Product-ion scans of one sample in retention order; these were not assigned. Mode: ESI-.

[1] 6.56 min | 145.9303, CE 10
89.4158 100
126.6863 100
116.9474 88

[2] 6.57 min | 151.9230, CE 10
91.3360 100

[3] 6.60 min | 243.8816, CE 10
208.8689 100
174.8963 48
159.8902 39

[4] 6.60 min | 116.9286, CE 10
83.0288 100
116.9293 65
93.0171 37
78.9991 33
99.9262 25
56.9379 12
75.9601 11

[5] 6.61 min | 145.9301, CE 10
77.6076 100

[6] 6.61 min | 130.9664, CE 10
79.6458 100

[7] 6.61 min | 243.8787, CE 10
198.9931 100
116.9336 37

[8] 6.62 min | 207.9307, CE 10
132.0455 100
145.9311 28

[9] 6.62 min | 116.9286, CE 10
116.9284 100
99.9252 43
100.9251 11

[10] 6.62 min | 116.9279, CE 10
83.9709 100
116.9274 89
86.9433 67
100.9243 56

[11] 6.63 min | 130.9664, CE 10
100.7308 100

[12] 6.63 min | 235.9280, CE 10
145.9293 100
131.8969 93
149.9065 86
145.9060 81
235.9243 68
101.9415 58
134.8963 49
102.9492 24

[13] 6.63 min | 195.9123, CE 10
137.0222 100
132.9056 90

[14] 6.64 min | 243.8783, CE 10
130.9644 100
88.9811 79
156.8899 52
116.9251 27

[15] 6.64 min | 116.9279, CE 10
116.9273 100
99.9264 58

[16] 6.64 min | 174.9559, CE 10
112.9242 100
174.9570 79
115.9792 50
146.9613 42
154.8131 39
164.0015 38
85.9462 36
63.9525 32
159.1116 27
66.9499 23

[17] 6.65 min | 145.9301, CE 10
72.4058 100

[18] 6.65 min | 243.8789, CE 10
179.9393 100
166.8650 81
225.8747 70
183.8861 62
156.8896 55
176.8682 45
116.9255 40
130.9758 34
176.9011 30

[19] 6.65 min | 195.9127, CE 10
100.5053 100
106.9255 56

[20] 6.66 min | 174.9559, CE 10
130.9665 100
134.9877 45
85.9475 37
161.4169 7

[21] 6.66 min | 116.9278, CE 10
58.0834 100
72.9785 81
102.9643 79
99.9277 43
103.0601 43
69.0917 43
113.9526 32

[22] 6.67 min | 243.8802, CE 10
226.8771 100
101.9233 74
201.8788 61
200.8815 50
225.8689 39

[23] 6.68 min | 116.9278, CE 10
116.9289 100
60.4596 11

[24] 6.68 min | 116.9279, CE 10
96.9088 100
116.9261 57
99.9275 51
59.9491 20

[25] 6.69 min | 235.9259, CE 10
103.9422 100
101.9423 97
195.9084 76
145.9271 43

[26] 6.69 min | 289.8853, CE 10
271.8786 100
210.8616 93
245.9547 90
201.8889 57
142.8710 40
133.0271 33
225.8643 32
207.8622 30

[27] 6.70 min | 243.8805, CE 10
208.8660 100
135.9488 69
116.9275 44
152.9180 41
154.9452 41
102.9703 39

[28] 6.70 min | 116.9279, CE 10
99.9254 100
116.9297 21

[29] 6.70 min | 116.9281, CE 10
99.9242 100
80.9979 54
116.9314 34
116.9251 27
74.9804 19

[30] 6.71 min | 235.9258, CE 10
195.9236 100
101.9396 96
166.9063 86
101.9434 70
149.9071 67
147.8916 55
219.8589 55
131.8968 40

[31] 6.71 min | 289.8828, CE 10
207.8567 100
115.9415 58
203.9007 45
209.8817 45
244.8959 45
247.8921 27

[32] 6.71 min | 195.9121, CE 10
151.9227 100

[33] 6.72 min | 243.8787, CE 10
174.9570 100

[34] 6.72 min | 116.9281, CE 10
116.9294 100
100.9266 37

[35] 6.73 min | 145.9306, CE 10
100.9320 100
82.2201 85
101.9437 58

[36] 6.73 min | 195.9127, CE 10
171.5412 100

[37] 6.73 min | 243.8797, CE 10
202.0099 100
147.8896 24
200.8794 11
228.0502 11

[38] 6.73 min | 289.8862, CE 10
225.8800 100
271.8700 71
270.7860 53
207.8574 44
203.9507 39
86.9340 32
229.8720 31
225.8655 24
247.8963 24

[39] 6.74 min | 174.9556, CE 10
130.9671 100
147.9635 84
174.9565 39
86.9747 34

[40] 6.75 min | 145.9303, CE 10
62.0499 100

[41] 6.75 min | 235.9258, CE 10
145.9287 100
148.9204 92
146.9423 71
146.9372 60
169.8337 40
147.9083 36
151.9233 34
146.9319 32
195.9113 27
166.9075 20
131.9006 19

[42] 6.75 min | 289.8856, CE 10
146.9218 100
53.8678 28

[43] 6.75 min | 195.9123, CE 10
151.9205 100

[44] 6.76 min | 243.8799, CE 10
184.8756 100
176.9491 57
157.8896 48
174.9570 44
243.8792 42
225.8703 41

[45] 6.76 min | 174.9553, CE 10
130.9658 100

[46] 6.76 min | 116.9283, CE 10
90.8610 100
116.9298 69
108.0142 64
103.8496 57
84.0578 40
102.1026 37
78.9761 34
99.9284 24
62.9166 23

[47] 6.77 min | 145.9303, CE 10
83.0477 100

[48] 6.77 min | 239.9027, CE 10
149.9098 100
150.9146 61
223.8344 27
151.9205 20

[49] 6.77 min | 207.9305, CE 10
145.9306 100

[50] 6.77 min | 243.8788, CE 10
146.9661 100
116.9274 54
78.8724 40

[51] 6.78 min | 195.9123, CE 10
150.9083 100

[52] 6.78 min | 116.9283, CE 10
116.9274 100
99.9258 28

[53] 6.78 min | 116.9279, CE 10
99.9257 100
116.9271 85
101.9255 69
89.0151 45

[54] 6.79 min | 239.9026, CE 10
195.9059 100
151.9205 84
174.8705 54
151.0112 47
131.9000 39
201.0140 33

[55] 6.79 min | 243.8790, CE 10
130.9655 100
208.8586 45
200.8797 35
169.6087 20

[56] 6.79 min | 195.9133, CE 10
104.9285 100
176.8910 54

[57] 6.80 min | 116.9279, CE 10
116.9272 100
99.9259 99
91.5136 23

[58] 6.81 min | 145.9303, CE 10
69.6281 100

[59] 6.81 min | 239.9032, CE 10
132.9035 100
149.9109 22
181.1584 20
207.8613 16
101.9655 16
224.1647 12

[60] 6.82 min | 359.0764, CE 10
329.0370 100
344.0515 34
295.8281 32
225.8660 29
265.8339 27
199.8643 27
205.8225 23
245.8273 23
220.8508 22
145.9450 19
225.8804 16
258.0154 15
308.7805 15
206.9009 14
273.0449 12

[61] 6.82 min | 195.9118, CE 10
97.8590 100
151.0053 40

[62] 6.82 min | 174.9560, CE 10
146.9609 100
86.9755 71
174.9540 51

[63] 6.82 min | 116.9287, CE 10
116.9284 100
69.9173 54
95.9890 51
70.0775 43
101.9258 19

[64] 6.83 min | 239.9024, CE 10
149.9104 100
207.8557 39
140.0782 37
225.8308 37
130.9671 29
136.9338 23

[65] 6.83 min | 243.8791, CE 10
156.8883 100
130.9633 95

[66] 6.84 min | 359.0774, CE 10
265.8290 100
257.0472 92
203.9001 77
225.8611 52
233.8405 47
178.9314 44
201.9110 41
114.9890 25
291.8770 21
307.7830 21

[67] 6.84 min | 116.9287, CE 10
116.9284 100

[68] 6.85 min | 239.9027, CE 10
174.9565 100
130.9645 31
154.0404 26
184.8270 22
174.9656 17
132.9032 15
131.8959 13

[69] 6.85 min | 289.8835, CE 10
244.8883 100
225.8699 76

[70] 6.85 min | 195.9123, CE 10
178.8794 100
143.4025 51

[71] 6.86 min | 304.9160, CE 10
225.8689 100
96.9601 55
241.8862 51
151.1106 34
287.9052 27

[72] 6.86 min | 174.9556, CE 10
174.9534 100
130.9645 53
158.8960 35

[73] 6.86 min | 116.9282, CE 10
116.9276 100
99.9243 44
100.9212 28
110.0390 17
64.9721 13
97.9337 10
83.8901 9
60.0700 8
93.0518 7

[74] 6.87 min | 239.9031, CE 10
203.8652 100
169.1015 74
149.9024 45
221.8731 31
132.9055 25
148.8987 23
150.9172 23

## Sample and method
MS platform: Waters SYNAPT G2-S
